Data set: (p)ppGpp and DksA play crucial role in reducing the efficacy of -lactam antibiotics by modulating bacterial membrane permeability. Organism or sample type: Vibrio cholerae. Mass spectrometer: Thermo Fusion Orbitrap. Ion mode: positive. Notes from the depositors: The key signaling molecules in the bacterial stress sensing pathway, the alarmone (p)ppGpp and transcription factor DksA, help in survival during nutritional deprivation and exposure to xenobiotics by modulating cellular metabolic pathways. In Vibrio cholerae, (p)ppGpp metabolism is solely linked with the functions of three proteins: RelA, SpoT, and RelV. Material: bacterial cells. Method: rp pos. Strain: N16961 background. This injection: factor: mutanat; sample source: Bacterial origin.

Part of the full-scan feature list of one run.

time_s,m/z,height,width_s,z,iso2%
173,106.0042,4.6e3,19,-,-
173,236.2091,4.5e3,53,-,-
173,253.1799,3.4e3,16,-,-
174,125.0026,8.7e3,108,-,-
174,84.0809,6.5e3,159,-,-
174,406.1460,5.1e3,14,-,-
174,362.1388,4.6e3,55,-,-
174,187.0965,3.5e3,16,-,-
176,223.1604,5.9e3,55,-,-
176,464.1309,5.3e3,35,-,-
176,206.1984,4.5e3,16,-,-
176,266.9779,4.1e3,18,-,-
178,406.3530,5.8e3,7,-,-
178,130.1308,3.7e3,37,-,-
178,256.1600,3.4e3,19,-,-
180,157.0472,1.3e4,11,-,-
180,166.0724,1.1e4,7,-,-
180,115.0389,7.1e3,12,-,-
180,194.1621,5.0e3,69,-,-
180,341.0035,4.7e3,48,-,-
180,315.0501,4.3e3,9,-,-
180,152.0165,4.1e3,18,-,-
180,329.0560,4.1e3,11,-,-
180,303.0565,3.3e3,7,-,-
182,281.0745,2.9e4,16,-,-
182,183.1013,7.4e3,11,-,-
182,323.0640,5.7e3,19,-,-
182,250.2014,4.7e3,50,-,-
182,309.0833,4.6e3,19,-,-
182,153.0547,4.0e3,55,-,-
183,141.0911,1.2e4,58,-,-
183,336.5933,1.1e4,16,-,-
183,197.1900,9.6e3,67,-,-
183,280.0967,4.5e3,19,-,-
183,226.1591,3.9e3,32,-,-
185,151.0754,1.3e4,69,-,-
185,115.0388,6.8e3,23,-,-
185,428.3818,4.6e3,46,-,-
185,141.0659,4.3e3,23,-,-
185,161.9813,3.7e3,19,-,-
